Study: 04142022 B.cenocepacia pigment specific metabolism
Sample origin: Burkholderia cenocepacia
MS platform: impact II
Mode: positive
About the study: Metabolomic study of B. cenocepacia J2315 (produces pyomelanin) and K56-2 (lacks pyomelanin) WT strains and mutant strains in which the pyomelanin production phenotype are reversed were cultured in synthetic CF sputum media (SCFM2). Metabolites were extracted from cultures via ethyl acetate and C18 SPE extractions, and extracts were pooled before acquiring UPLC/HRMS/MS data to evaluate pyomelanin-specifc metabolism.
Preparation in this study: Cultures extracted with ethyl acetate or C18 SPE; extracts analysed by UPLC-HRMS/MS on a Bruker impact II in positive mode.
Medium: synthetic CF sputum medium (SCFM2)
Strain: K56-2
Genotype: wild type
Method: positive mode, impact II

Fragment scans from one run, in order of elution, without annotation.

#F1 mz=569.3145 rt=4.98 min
{"peak_list": [[70.065, 219], [86.097, 221], [232.118, 1323], [569.314, 10000]]}

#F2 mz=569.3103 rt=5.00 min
{"peak_list": [[70.065, 389], [86.095, 545], [232.119, 5728], [233.121, 617], [569.314, 10000]]}

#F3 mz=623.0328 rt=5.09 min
{"peak_list": [[331.954, 2516], [393.971, 3955], [413.977, 2275], [415.972, 2100], [455.986, 2758], [475.990, 3013], [477.990, 4174], [540.005, 7555], [558.016, 2819], [623.033, 10000]]}

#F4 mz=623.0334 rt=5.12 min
{"peak_list": [[289.943, 2066], [331.954, 2333], [393.970, 3137], [413.977, 2506], [455.986, 2540], [475.995, 3251], [477.989, 3968], [540.006, 7181], [558.017, 3077], [623.031, 10000]]}

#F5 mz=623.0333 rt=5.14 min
{"peak_list": [[331.954, 2645], [393.971, 3211], [413.978, 2564], [415.974, 2127], [455.987, 2382], [475.993, 2633], [477.992, 3811], [540.006, 7347], [558.017, 2906], [623.030, 10000]]}

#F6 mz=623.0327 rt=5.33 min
{"peak_list": [[331.954, 2595], [393.971, 3580], [413.977, 2206], [415.972, 2433], [455.987, 2431], [475.993, 2715], [477.991, 3928], [540.006, 7486], [558.015, 2894], [623.031, 10000]]}

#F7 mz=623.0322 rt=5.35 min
{"peak_list": [[331.954, 2477], [393.970, 3599], [413.975, 2197], [415.973, 1883], [455.987, 2189], [475.994, 2647], [477.991, 4158], [540.007, 6882], [558.019, 2268], [623.032, 10000]]}

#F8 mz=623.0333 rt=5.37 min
{"peak_list": [[331.954, 3241], [393.972, 5099], [413.978, 3783], [415.972, 2617], [455.987, 2866], [475.994, 3556], [477.990, 5575], [540.007, 8756], [558.019, 3452], [623.032, 10000]]}

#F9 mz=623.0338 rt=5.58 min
{"peak_list": [[331.954, 1986], [393.970, 3977], [413.978, 2755], [415.972, 1947], [455.989, 2540], [475.993, 2725], [477.989, 3615], [540.006, 7130], [558.015, 2586], [623.031, 10000]]}

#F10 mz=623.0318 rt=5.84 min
{"peak_list": [[289.944, 2060], [331.953, 2526], [393.971, 4207], [413.978, 2051], [455.987, 2758], [475.993, 3258], [477.988, 4293], [540.007, 7559], [558.018, 3057], [623.031, 10000]]}

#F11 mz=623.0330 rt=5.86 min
{"peak_list": [[331.953, 2208], [393.971, 3376], [413.977, 2135], [415.973, 1879], [455.987, 2556], [475.994, 2691], [477.988, 3913], [540.006, 7189], [558.017, 2703], [623.031, 10000]]}

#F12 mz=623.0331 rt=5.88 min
{"peak_list": [[331.954, 2659], [351.960, 2448], [393.970, 4893], [413.976, 2921], [455.988, 2743], [475.993, 2836], [477.989, 4092], [540.006, 7776], [558.017, 2616], [623.030, 10000]]}
